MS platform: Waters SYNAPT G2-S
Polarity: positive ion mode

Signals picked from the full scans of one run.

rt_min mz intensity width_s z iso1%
6.16 144.997 2.4e2 10 - -
6.16 149.907 1.9e2 89 - -
6.18 202.043 7.7e3 7 1 11
6.18 273.888 2.3e2 23 - -
6.18 224.027 2.2e2 5 - -
6.18 264.979 1.9e2 27 - -
6.18 268.922 1.9e2 76 - -
6.21 175.032 2.0e2 12 - -
6.21 192.139 1.8e2 45 - -
6.22 171.100 3.4e3 49 1 10
6.22 141.071 3.1e2 6 - -
6.22 203.108 2.0e2 7 - -
6.22 219.028 1.8e2 64 - -
6.24 155.126 2.4e2 31 - -
6.26 304.900 2.2e2 22 - -
6.27 275.146 4.7e2 15 - -
6.27 240.890 2.6e2 12 - -
6.27 172.096 2.6e2 22 - -
6.27 272.916 2.4e2 53 - -
6.27 214.967 2.2e2 44 - -
6.27 439.915 1.9e2 32 - -
6.29 257.100 4.0e2 24 - -
6.29 204.890 1.9e2 20 - -
6.29 254.868 1.8e2 21 - -
6.31 181.933 2.0e2 42 - -
6.32 254.117 3.1e2 6 - -
6.32 281.912 2.5e2 44 - -
6.32 213.026 1.8e2 8 - -
6.32 430.243 1.8e2 22 - -
6.32 180.976 1.8e2 57 - -
6.35 305.157 8.8e3 7 1 12
6.35 321.129 9.5e2 7 - -
6.35 283.175 7.7e2 6 - -
6.35 319.137 3.5e2 8 - -
6.35 273.884 2.1e2 9 - -
6.35 321.152 1.9e2 41 - -
6.37 144.997 2.9e2 10 - -
6.37 234.883 2.0e2 10 - -
6.39 201.110 7.9e2 12 - -
6.39 208.915 2.1e2 28 - -
6.40 195.089 6.9e2 9 - -
6.40 149.907 1.8e2 28 - -
6.42 194.941 2.1e2 14 - -
6.44 333.152 5.2e2 13 1 27
6.44 347.821 2.2e2 9 - -
6.45 289.126 6.6e2 6 - -
6.45 247.115 1.9e2 50 - -
6.47 290.928 2.9e2 13 - -
6.50 213.110 6.9e2 17 - -
6.50 116.965 2.5e2 16 - -
6.50 224.920 2.5e2 25 - -
6.50 186.969 1.9e2 17 - -
6.52 335.168 8.3e2 14 1 17
6.53 251.123 2.1e2 19 - -
6.53 278.098 1.8e2 6 - -
6.55 362.242 3.1e3 12 1 19
6.55 340.259 6.2e2 13 1 28
6.55 271.891 1.9e2 11 - -
6.57 209.115 3.5e2 9 - -
6.57 205.090 2.9e2 10 - -
6.57 378.215 2.6e2 13 - -
6.57 136.922 1.8e2 24 - -
6.58 371.227 9.9e2 13 1 26
6.58 409.182 9.0e2 16 1 27
6.58 195.027 2.0e2 7 - -
6.58 236.879 1.8e2 31 - -
6.60 393.209 8.5e3 13 1 16
6.60 388.254 5.1e2 13 - -
6.60 276.912 2.0e2 10 - -
6.60 355.071 1.9e2 11 - -
6.62 303.142 3.3e2 13 - -
6.62 155.126 2.1e2 15 - -
6.62 429.172 2.1e2 9 - -
6.62 314.855 2.1e2 42 - -
6.65 407.189 4.2e2 15 - -
6.65 347.165 2.4e2 17 - -
6.66 365.178 2.9e2 21 - -
6.66 272.877 2.1e2 17 - -
6.66 254.860 1.9e2 12 - -
6.68 238.123 6.0e2 6 - -
6.68 453.898 2.8e2 11 - -
6.68 194.936 2.2e2 35 - -
6.70 317.120 5.8e2 9 - -
6.70 130.986 2.4e2 7 - -
6.71 275.146 6.0e2 6 - -
6.71 755.368 2.6e2 10 - -
6.71 213.075 2.1e2 11 - -
6.73 198.959 3.0e2 9 - -
6.75 215.125 2.9e4 18 - -
6.75 349.183 1.3e4 6 1 12
6.75 365.157 1.1e3 7 - -
6.75 327.201 1.1e3 7 - -
6.75 231.097 3.9e2 20 - -
6.75 203.050 2.8e2 7 - -
6.75 344.227 2.2e2 8 - -
6.76 363.162 5.8e2 6 - -
6.76 211.938 1.9e2 18 - -
6.76 363.790 1.8e2 18 - -
6.76 161.011 1.8e2 49 - -
6.79 277.096 2.4e3 19 - -
